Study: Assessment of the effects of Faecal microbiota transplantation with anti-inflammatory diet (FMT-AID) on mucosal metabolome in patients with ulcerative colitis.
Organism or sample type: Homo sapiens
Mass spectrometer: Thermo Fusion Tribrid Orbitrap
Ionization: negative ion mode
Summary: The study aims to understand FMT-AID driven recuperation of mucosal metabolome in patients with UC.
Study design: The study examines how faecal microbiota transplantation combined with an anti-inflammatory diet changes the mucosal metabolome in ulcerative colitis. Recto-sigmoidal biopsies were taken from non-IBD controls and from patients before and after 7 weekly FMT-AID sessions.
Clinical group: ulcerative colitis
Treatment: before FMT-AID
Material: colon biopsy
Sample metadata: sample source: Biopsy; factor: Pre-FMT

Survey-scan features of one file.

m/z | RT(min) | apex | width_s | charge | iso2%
215.869 | 12.81 | 6.8e4 | 57 | - | -
162.839 | 12.81 | 3.2e4 | 64 | - | -
209.834 | 12.81 | 1.7e4 | 48 | - | -
221.852 | 12.81 | 8.0e3 | 18 | - | -
229.012 | 12.81 | 7.0e3 | 14 | - | -
197.808 | 12.84 | 1.0e4 | 37 | - | -
344.040 | 12.84 | 8.6e3 | 9 | - | -
223.951 | 12.84 | 7.0e3 | 23 | - | -
317.831 | 12.87 | 2.1e4 | 62 | - | -
155.071 | 12.87 | 7.6e3 | 20 | - | -
223.849 | 12.87 | 6.7e3 | 28 | - | -
132.012 | 12.87 | 6.0e3 | 20 | - | -
90.997 | 12.89 | 9.5e3 | 16 | - | -
146.983 | 12.89 | 9.4e3 | 71 | - | -
627.123 | 12.89 | 8.3e3 | 34 | - | -
217.866 | 12.92 | 4.4e4 | 55 | - | -
174.961 | 12.92 | 1.0e4 | 44 | - | -
393.850 | 12.92 | 9.2e3 | 77 | - | -
90.908 | 12.92 | 6.2e3 | 34 | - | -
146.923 | 12.95 | 2.8e4 | 16 | - | -
219.863 | 12.95 | 8.8e3 | 36 | - | -
133.014 | 12.95 | 8.1e3 | 20 | - | -
187.874 | 12.98 | 1.5e4 | 52 | - | -
127.004 | 12.98 | 5.8e3 | 9 | - | -
112.999 | 13.01 | 2.5e4 | 21 | - | -
170.944 | 13.04 | 9.9e3 | 43 | - | -
185.875 | 13.04 | 9.5e3 | 50 | - | -
588.075 | 13.07 | 7.9e3 | 12 | - | -
91.012 | 13.10 | 2.5e4 | 16 | - | -
231.871 | 13.10 | 2.1e4 | 70 | - | -
112.972 | 13.10 | 9.2e3 | 80 | - | -
91.007 | 13.10 | 8.6e3 | 18 | - | -
154.919 | 13.10 | 7.2e3 | 36 | - | -
221.852 | 13.10 | 6.7e3 | 11 | - | -
184.098 | 13.10 | 6.0e3 | 11 | - | -
338.875 | 13.10 | 5.8e3 | 38 | - | -
305.918 | 13.13 | 6.2e3 | 32 | - | -
84.990 | 13.13 | 5.5e3 | 14 | - | -
149.045 | 13.13 | 5.5e3 | 27 | - | -
147.066 | 13.13 | 5.2e3 | 18 | - | -
379.051 | 13.16 | 1.1e4 | 66 | - | -
85.029 | 13.16 | 7.3e3 | 16 | - | -
336.856 | 13.16 | 6.5e3 | 16 | - | -
200.933 | 13.16 | 5.3e3 | 11 | - | -
136.932 | 13.19 | 7.7e3 | 9 | - | -
453.855 | 13.19 | 5.6e3 | 13 | - | -
91.013 | 13.22 | 4.5e4 | 16 | - | -
136.863 | 13.22 | 1.5e4 | 9 | - | -
89.015 | 13.22 | 1.0e4 | 7 | - | -
361.872 | 13.25 | 8.3e3 | 27 | - | -
183.066 | 13.28 | 6.6e3 | 16 | - | -
105.019 | 13.31 | 9.9e3 | 29 | - | -
204.957 | 13.31 | 7.1e3 | 16 | - | -
280.104 | 13.31 | 6.2e3 | 22 | - | -
126.881 | 13.31 | 5.7e3 | 9 | - | -
90.993 | 13.34 | 3.3e4 | 13 | - | -
146.923 | 13.34 | 2.9e4 | 29 | - | -
361.926 | 13.34 | 8.5e3 | 64 | - | -
330.899 | 13.34 | 7.1e3 | 18 | - | -
375.844 | 13.34 | 6.8e3 | 16 | - | -
275.018 | 13.37 | 5.9e3 | 11 | - | -
244.948 | 13.37 | 5.0e3 | 15 | - | -
91.002 | 13.40 | 3.2e4 | 7 | - | -
223.046 | 13.40 | 7.1e3 | 25 | - | -
240.929 | 13.40 | 6.7e3 | 23 | - | -
112.999 | 13.43 | 2.5e4 | 11 | - | -
205.087 | 13.43 | 6.4e3 | 41 | - | -
327.921 | 13.46 | 5.8e3 | 32 | - | -
158.941 | 13.46 | 5.5e3 | 18 | - | -
105.019 | 13.49 | 1.2e4 | 20 | - | -
228.124 | 13.49 | 6.2e3 | 11 | - | -
91.013 | 13.52 | 4.3e4 | 16 | - | -
213.888 | 13.52 | 7.6e3 | 27 | - | -
301.918 | 13.52 | 6.1e3 | 12 | - | -
328.894 | 13.58 | 6.1e3 | 12 | - | -
90.995 | 13.61 | 2.6e4 | 12 | - | -
91.013 | 13.64 | 4.0e4 | 11 | - | -
174.960 | 13.64 | 7.8e3 | 16 | - | -
187.942 | 13.64 | 5.1e3 | 16 | - | -
225.017 | 13.67 | 5.8e3 | 21 | - | -
112.999 | 13.70 | 2.3e4 | 18 | - | -
89.015 | 13.70 | 1.3e4 | 36 | - | -
239.129 | 13.70 | 5.9e3 | 11 | - | -
221.030 | 13.70 | 5.4e3 | 14 | - | -
224.921 | 13.73 | 5.6e3 | 12 | - | -
118.051 | 13.76 | 5.0e3 | 16 | - | -
91.013 | 13.82 | 4.4e4 | 12 | - | -
90.993 | 13.82 | 3.6e4 | 9 | - | -
111.045 | 13.82 | 5.7e3 | 27 | - | -
